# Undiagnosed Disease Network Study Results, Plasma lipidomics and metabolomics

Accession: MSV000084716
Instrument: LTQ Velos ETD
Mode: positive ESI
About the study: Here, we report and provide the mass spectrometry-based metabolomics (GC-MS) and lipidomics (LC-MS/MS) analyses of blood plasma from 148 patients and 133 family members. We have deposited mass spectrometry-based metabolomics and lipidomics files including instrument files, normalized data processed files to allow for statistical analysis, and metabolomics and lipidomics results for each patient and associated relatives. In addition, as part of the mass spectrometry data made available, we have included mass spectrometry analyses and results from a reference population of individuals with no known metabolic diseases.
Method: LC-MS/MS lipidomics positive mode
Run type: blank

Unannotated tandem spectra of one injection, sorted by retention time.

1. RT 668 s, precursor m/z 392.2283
moderate:
373.4242
major:
113.0613, 149.0424, 150.0685, 262.1869, 279.1637, 280.1837, 357.2808, 374.3323, 375.2713

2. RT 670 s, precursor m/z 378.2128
moderate:
97.0499, 101.0860, 113.0835, 115.0511, 318.1832
major:
99.0625, 157.1151, 360.3561, 361.2589, 378.2172

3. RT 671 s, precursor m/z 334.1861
moderate:
111.1248, 123.1540, 149.1086, 157.1628, 299.2649
major:
101.1294, 171.1500, 215.1527, 316.2385, 317.1791

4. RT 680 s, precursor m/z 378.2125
major:
97.0669, 99.1356, 113.0397, 115.0296, 123.1172, 157.1682, 248.1839, 359.3509, 360.3062, 361.1975

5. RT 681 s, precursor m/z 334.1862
moderate:
141.1480, 157.1860, 215.1431, 299.3048
major:
101.1078, 113.0879, 149.1011, 171.1999, 316.2259, 317.1848

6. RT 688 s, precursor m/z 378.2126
major:
99.0160, 113.1270, 115.0935, 141.1717, 157.1537, 248.2119, 318.1985, 343.2948, 360.3314, 361.2278

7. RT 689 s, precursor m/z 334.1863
moderate:
99.0489, 115.0974, 149.0807
major:
97.1185, 169.0871, 171.1086, 215.2222, 299.1154, 316.1963, 317.1992

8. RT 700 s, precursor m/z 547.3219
moderate:
417.2829, 473.2518, 489.2812, 503.2733, 511.5334
major:
459.3581, 487.3492, 528.6406, 529.5219, 530.3820

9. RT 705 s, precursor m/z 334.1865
moderate:
113.0899, 115.0297, 149.1042, 299.1783
major:
97.0486, 101.0612, 169.1437, 171.1243, 316.1894, 317.1377

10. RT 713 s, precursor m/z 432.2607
moderate:
321.0276, 345.1892, 375.2032, 387.4167, 397.1447, 398.2418, 414.4248
major:
373.1588, 415.3443, 416.2453

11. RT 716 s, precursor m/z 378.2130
moderate:
123.0153
major:
97.0372, 99.0268, 113.1133, 115.1041, 157.0553, 248.1907, 318.2440, 360.2631, 361.2563

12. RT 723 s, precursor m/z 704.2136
moderate:
223.0804, 373.2144, 431.1449, 446.1564, 685.7031, 687.5470
major:
445.1262, 447.1407, 669.2351, 686.7158

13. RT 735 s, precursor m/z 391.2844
moderate:
167.0508, 262.1868
major:
114.1219, 148.9899, 149.9948, 279.1551, 280.1056, 374.2961, 375.2246, 391.2886

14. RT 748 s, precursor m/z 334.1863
moderate:
99.0562
major:
97.1353, 115.0803, 149.0990, 169.1077, 171.0740, 215.1132, 274.2524, 316.2099, 317.2577

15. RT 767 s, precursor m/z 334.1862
moderate:
99.1304, 113.1135, 115.0925, 149.1699, 274.1104, 299.1393
major:
157.1199, 215.1267, 316.2505, 317.1921

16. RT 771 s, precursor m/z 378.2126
major:
97.1119, 99.0510, 111.1252, 113.0078, 115.0632, 141.0613, 157.0739, 248.2025, 360.2928, 361.2036

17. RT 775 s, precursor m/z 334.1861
moderate:
115.0542, 299.2535
major:
97.0777, 149.1105, 157.1143, 169.1692, 171.0944, 215.0854, 316.2657, 317.1400

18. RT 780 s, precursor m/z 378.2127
major:
97.1363, 99.0299, 113.0630, 115.1075, 157.1486, 248.2417, 318.1788, 359.4196, 360.3006, 361.1736

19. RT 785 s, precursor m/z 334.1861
moderate:
215.0630
major:
97.1209, 99.0287, 101.0474, 113.0271, 157.0781, 169.1831, 299.2025, 316.2105, 317.2154

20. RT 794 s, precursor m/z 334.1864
moderate:
113.0321, 115.0556, 167.0796
major:
97.1152, 101.1167, 169.1439, 171.0910, 215.0510, 316.1823, 317.1419

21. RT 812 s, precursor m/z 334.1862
moderate:
115.1514, 149.1871, 171.1456, 215.0629, 299.2088
major:
99.1143, 101.0816, 169.0761, 316.3574, 317.2129

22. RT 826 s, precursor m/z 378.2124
major:
97.0833, 99.1252, 113.0836, 115.1305, 123.1035, 141.0995, 157.0846, 318.2332, 360.3250, 361.1843

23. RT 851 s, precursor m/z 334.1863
moderate:
99.1312
major:
109.1293, 113.1087, 115.0710, 169.1666, 171.1313, 215.0743, 299.2552, 316.2335, 317.2718

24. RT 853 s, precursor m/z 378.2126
major:
97.0523, 99.0701, 113.0804, 115.1223, 123.0758, 141.0359, 156.9565, 248.1384, 360.3231, 361.1898

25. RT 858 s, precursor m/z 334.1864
major:
99.1260, 101.0707, 109.0793, 113.0982, 157.1054, 171.0688, 215.0534, 299.1275, 316.1822, 317.2739

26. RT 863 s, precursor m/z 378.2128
major:
99.0758, 113.0413, 115.1160, 123.1292, 141.1415, 157.0771, 248.1067, 318.1662, 360.2869, 361.1948

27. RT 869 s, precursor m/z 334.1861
moderate:
101.1404, 115.1220, 169.1669
major:
97.1058, 112.9991, 171.1770, 215.1802, 299.1708, 316.2458, 317.2603

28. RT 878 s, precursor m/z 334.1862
moderate:
113.1030, 157.1186, 171.1561, 299.2005
major:
99.0150, 101.1301, 115.1286, 169.1767, 316.1918, 317.1625

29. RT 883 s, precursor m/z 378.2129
major:
97.0224, 99.0019, 101.1374, 113.0623, 115.0652, 157.1314, 248.2272, 318.0130, 360.0852, 361.0922

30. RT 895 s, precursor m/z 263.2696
minor:
146.1702, 203.1299, 217.1611
moderate:
245.1595
major:
132.1310

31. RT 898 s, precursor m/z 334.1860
moderate:
99.1114, 113.1178, 167.1014
major:
115.1371, 157.0558, 169.0743, 171.1339, 299.1938, 316.1790, 317.1318

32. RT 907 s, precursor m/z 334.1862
moderate:
109.1495, 215.1520
major:
101.0983, 113.1023, 115.0993, 169.0853, 171.1703, 299.0069, 316.2860, 317.1895

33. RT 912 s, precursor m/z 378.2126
moderate:
97.0344, 111.0810, 113.0249, 114.9924, 248.1151
major:
99.0246, 157.1133, 360.3107, 361.2699, 378.2163

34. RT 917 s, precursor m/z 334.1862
major:
97.0845, 101.0545, 113.0927, 115.1243, 156.9962, 169.1173, 171.0987, 215.1857, 316.1943, 317.1807

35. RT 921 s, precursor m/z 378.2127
major:
99.0239, 111.1264, 113.0401, 115.0698, 157.1625, 248.1408, 318.1776, 343.1879, 360.3586, 361.2105

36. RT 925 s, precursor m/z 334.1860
major:
101.1190, 115.1425, 157.0952, 167.1530, 169.2100, 171.0958, 215.1612, 299.1657, 316.2675, 317.1656

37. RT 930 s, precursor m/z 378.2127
major:
97.1358, 99.0422, 113.1328, 115.0773, 123.0599, 141.0918, 157.0835, 248.1831, 360.3205, 361.2828

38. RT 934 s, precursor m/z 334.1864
moderate:
99.0841, 113.1417, 215.1950, 274.2718
major:
97.1281, 115.1015, 157.0989, 169.1553, 316.2516, 317.1987

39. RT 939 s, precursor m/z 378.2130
major:
99.0241, 101.1401, 111.0608, 113.0556, 115.0590, 157.0415, 318.1530, 359.4137, 360.3277, 361.2292

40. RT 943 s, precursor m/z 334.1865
major:
97.0114, 101.0716, 115.0639, 149.1961, 157.0580, 169.1322, 171.1674, 215.0687, 316.2260, 317.2608

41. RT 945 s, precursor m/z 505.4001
minor:
431.2917, 496.9468
moderate:
417.3970, 445.3802, 447.1897, 469.3299, 470.3448, 488.3176
major:
487.3945, 505.4062

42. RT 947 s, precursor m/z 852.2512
minor:
815.4935
moderate:
355.0734, 356.0621, 357.0932, 371.0854, 445.2028, 447.1883, 505.1522, 579.2010
major:
817.1746

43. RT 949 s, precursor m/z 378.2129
major:
97.0609, 99.1253, 113.0495, 115.0752, 157.0750, 248.2254, 318.2993, 359.3800, 360.3062, 361.2610

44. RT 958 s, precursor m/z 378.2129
major:
97.1340, 99.0541, 101.0605, 113.0848, 115.1211, 141.1322, 157.1076, 359.4253, 360.2969, 361.2531

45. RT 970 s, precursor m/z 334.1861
moderate:
99.1241, 157.1862, 171.2023, 215.2018, 298.2840, 299.1961
major:
101.0475, 169.1577, 316.2217, 317.2243

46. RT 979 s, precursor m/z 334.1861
moderate:
115.0726
major:
97.1200, 99.0657, 101.0701, 169.0522, 171.1422, 215.1756, 299.0761, 316.2851, 317.2104

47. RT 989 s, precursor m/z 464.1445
minor:
404.2451, 429.3278, 447.8227
moderate:
445.4039, 446.5018
major:
447.1454

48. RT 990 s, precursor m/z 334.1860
moderate:
99.1322, 109.0798, 115.0345, 149.1002
major:
97.1146, 169.0954, 171.1023, 215.1697, 316.2557, 317.1590

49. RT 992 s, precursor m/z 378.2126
major:
97.1183, 99.0662, 113.0986, 115.0174, 157.1243, 248.2388, 318.1671, 343.3229, 360.3587, 361.2664

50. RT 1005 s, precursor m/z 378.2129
major:
97.1283, 99.0531, 113.0217, 115.1413, 141.1263, 157.0788, 248.2402, 318.2436, 360.3412, 361.2820

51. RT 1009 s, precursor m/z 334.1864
moderate:
113.0757, 169.1258, 299.2308, 306.2954
major:
97.1316, 115.1426, 171.1832, 215.2186, 316.2870, 317.2563

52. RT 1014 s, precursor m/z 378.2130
major:
97.0392, 99.0637, 114.9737, 141.1569, 157.0901, 248.2432, 318.2392, 359.4065, 360.2988, 361.2173

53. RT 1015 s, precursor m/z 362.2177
moderate:
97.0698, 101.0430, 111.0856, 113.1236, 132.1644, 157.0424, 302.1211, 327.1549
major:
99.0166, 345.1993

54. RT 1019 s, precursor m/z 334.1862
moderate:
157.0873, 171.1678
major:
99.1106, 101.1041, 113.0099, 115.0991, 169.1669, 215.1224, 316.2370, 317.1240

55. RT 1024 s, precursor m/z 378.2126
major:
97.0959, 99.0255, 101.1315, 111.1016, 113.0397, 141.0189, 157.0618, 247.9644, 360.3062, 361.2559

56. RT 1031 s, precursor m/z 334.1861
moderate:
131.0289, 157.1044, 274.2578, 299.2234
major:
101.0693, 169.1655, 171.0768, 215.1330, 316.2278, 317.1527

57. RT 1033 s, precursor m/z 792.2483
moderate:
431.0338, 447.1754, 503.0054, 504.1883, 521.2391, 774.5370
major:
505.1143, 742.6998, 743.3320, 757.3846

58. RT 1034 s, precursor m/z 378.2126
moderate:
97.0802, 123.1158, 343.2829, 359.3324
major:
99.0866, 113.0480, 157.1285, 318.2150, 360.3533, 361.2198

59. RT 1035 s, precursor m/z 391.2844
moderate:
166.9978, 262.1426
major:
113.0725, 148.9981, 150.0040, 279.1651, 280.1217, 374.3234, 375.1821, 391.2900

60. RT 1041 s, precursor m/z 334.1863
moderate:
99.0467, 113.1227
major:
97.0930, 101.0609, 115.1105, 169.1679, 171.1965, 215.2285, 316.2230, 317.2720

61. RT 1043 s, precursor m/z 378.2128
major:
97.0861, 99.0653, 111.1158, 114.9890, 141.1546, 157.0546, 248.1909, 318.1765, 360.2404, 361.2933

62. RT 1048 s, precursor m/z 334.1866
major:
97.1012, 101.0919, 113.1310, 140.9937, 149.1299, 157.1737, 169.1917, 171.1252, 316.2162, 317.2628

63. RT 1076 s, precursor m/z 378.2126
moderate:
248.2861
major:
101.0548, 113.1171, 115.1051, 141.1120, 157.1897, 318.0789, 343.0260, 360.1593, 361.1987

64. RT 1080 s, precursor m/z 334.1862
moderate:
115.1470
major:
97.1095, 101.1241, 111.1406, 113.0310, 169.1655, 171.1956, 215.1631, 316.2828, 317.2610

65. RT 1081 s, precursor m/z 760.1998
moderate:
185.0781, 285.0099, 341.0198, 359.0291, 429.0890
major:
184.0737, 223.0642, 281.0517, 299.0626, 355.0709

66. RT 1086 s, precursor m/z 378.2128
moderate:
318.1696, 343.2093, 359.4263
major:
99.0608, 113.0520, 115.1377, 157.1132, 248.2194, 360.3263, 361.2221

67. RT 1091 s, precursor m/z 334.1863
moderate:
101.0422, 157.0305
major:
97.0711, 113.0141, 149.1261, 169.0539, 171.0241, 215.1566, 316.2095, 317.2212

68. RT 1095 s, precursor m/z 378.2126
major:
97.0901, 99.1157, 113.0640, 115.0700, 123.1480, 157.1045, 318.1148, 343.1394, 360.3180, 361.1850

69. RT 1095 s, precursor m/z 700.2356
moderate:
133.0866, 223.0638, 285.0096, 299.0614, 341.0201, 359.0282, 371.0993, 429.0876
major:
281.0516, 355.0710

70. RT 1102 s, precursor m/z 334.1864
moderate:
113.1555, 157.1003, 167.1396, 299.1667
major:
97.1246, 99.1138, 169.1435, 215.2323, 316.1998, 317.1669

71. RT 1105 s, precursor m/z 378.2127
major:
97.0984, 99.0473, 113.0911, 115.0616, 123.1112, 157.1465, 248.1768, 318.1584, 360.3081, 361.2154

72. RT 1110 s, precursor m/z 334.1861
major:
97.1312, 101.1031, 113.1458, 169.1870, 171.1745, 215.1801, 274.0316, 299.1999, 316.3388, 317.1845

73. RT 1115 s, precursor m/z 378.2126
moderate:
111.0640, 343.1884
major:
97.0653, 99.0543, 113.0733, 115.1386, 157.0590, 248.2069, 360.2899, 361.1721

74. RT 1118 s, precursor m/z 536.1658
moderate:
221.0850, 223.0641, 326.9666, 341.0186, 359.0294
major:
149.0452, 281.0516, 299.0624, 344.9772, 415.0376

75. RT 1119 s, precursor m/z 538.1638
major:
149.0452, 281.0516, 282.0518, 283.0487, 299.0622, 300.0632, 301.0594, 417.0358, 419.8535, 478.8664

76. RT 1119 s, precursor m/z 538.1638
minor:
282.0888, 299.0832, 301.0870, 504.1458, 521.8159
moderate:
281.1033, 283.1010, 520.4221
major:
505.1564, 521.1821

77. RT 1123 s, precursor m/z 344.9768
moderate:
183.1319, 197.2546, 203.2430, 271.1682, 299.2938
major:
255.2446, 262.9522, 285.1873, 327.2362, 328.1573

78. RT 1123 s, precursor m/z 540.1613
major:
149.0451, 151.0417, 282.0519, 283.0486, 284.0493, 285.0460, 301.0592, 302.0594, 303.0569, 419.0332

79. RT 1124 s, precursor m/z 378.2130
major:
97.1190, 99.0334, 113.0316, 115.0566, 157.0916, 248.1010, 318.1436, 359.3654, 360.2650, 361.2311

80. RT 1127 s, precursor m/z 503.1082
moderate:
341.0187
major:
147.0660, 149.0452, 221.0849, 281.0516, 299.0623, 326.9665, 344.9772, 359.0297, 415.0375

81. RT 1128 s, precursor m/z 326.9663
moderate:
177.1697, 197.1121, 239.1765, 285.2542
major:
133.0465, 251.0243, 253.1773, 267.1087, 308.2418, 309.2293

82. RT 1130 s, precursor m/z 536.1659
moderate:
147.0659, 221.0848, 326.9666, 341.0185, 359.0292
major:
149.0452, 281.0516, 299.0624, 344.9772, 415.0375

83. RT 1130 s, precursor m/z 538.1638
major:
149.0451, 281.0516, 282.0523, 283.0489, 299.0624, 300.0627, 301.0594, 417.0358, 419.8535, 478.8675

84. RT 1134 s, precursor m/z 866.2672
moderate:
356.0873, 431.1061, 505.1452, 579.2255, 815.4487
major:
355.0576, 357.0427, 816.6842, 817.2996, 831.1909

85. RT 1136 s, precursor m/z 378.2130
major:
97.1239, 99.0722, 113.1134, 115.0192, 157.1059, 317.9883, 343.1599, 359.3557, 360.2470, 361.1541

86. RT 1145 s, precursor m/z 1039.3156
major:
723.5623, 865.5778, 909.4639, 935.4156, 954.5135, 977.6495, 979.0328, 979.7712, 1020.9340, 1021.9617

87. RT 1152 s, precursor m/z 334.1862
moderate:
99.1344, 169.1441, 298.2686, 299.1462
major:
97.1239, 101.0581, 171.1887, 215.1165, 316.2009, 317.2304

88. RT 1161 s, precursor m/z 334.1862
moderate:
149.0868, 157.0760, 171.1736
major:
97.0850, 101.0668, 123.1320, 215.1089, 299.2371, 316.2187, 317.1542

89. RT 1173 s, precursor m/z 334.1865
moderate:
149.0315, 204.2173, 274.2079
major:
157.1238, 169.0883, 171.1436, 215.2327, 299.1247, 316.1972, 317.1306

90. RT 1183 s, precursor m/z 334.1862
moderate:
109.1324, 115.1335, 169.2096, 274.1075
major:
97.0603, 101.0839, 171.1450, 215.1539, 316.2384, 317.1562

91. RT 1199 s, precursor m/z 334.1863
major:
99.1159, 112.9771, 115.1180, 157.1049, 167.0737, 171.1784, 215.1391, 299.2296, 316.2545, 317.2019

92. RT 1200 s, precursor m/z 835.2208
moderate:
591.3624, 687.2778, 705.4703, 761.5439, 774.8539, 775.6535, 776.7451, 818.7181
major:
817.0233, 817.9589

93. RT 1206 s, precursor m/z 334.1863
moderate:
111.1461, 115.1051, 149.0913, 167.1749, 274.3182, 299.2301
major:
169.1695, 215.2531, 316.1463, 317.2541

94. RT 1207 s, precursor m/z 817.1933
major:
687.5296, 697.2644, 711.1525, 727.2313, 757.5104, 758.8689, 785.2432, 799.0449, 799.7671, 800.9411

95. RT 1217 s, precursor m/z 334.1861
moderate:
113.1264, 156.9773
major:
97.0700, 109.1392, 171.1033, 215.1596, 274.1448, 299.1672, 316.1656, 317.1227

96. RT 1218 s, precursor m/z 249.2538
minor:
123.0828, 189.1243, 191.1054, 207.1888, 221.1191
moderate:
203.0898
major:
118.1506, 132.1344, 231.1378

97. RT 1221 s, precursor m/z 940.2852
moderate:
356.0490, 357.0586, 430.0871, 889.9824, 905.2318, 921.7686
major:
355.0853, 429.0623, 431.0870, 891.1954

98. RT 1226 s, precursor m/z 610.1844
moderate:
149.0452, 239.0954, 266.9997, 281.0516, 299.0624, 400.9856, 415.0376
major:
221.0849, 285.0102, 355.0708

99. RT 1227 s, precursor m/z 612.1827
moderate:
281.0516, 287.0071, 299.0624, 402.9838
major:
149.0452, 221.0848, 285.0101, 355.0708, 356.0715, 357.0685

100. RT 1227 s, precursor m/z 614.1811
moderate:
149.0451, 283.0487
major:
221.0848, 223.0813, 287.0071, 355.0706, 356.0714, 357.0683, 358.0684, 359.0659
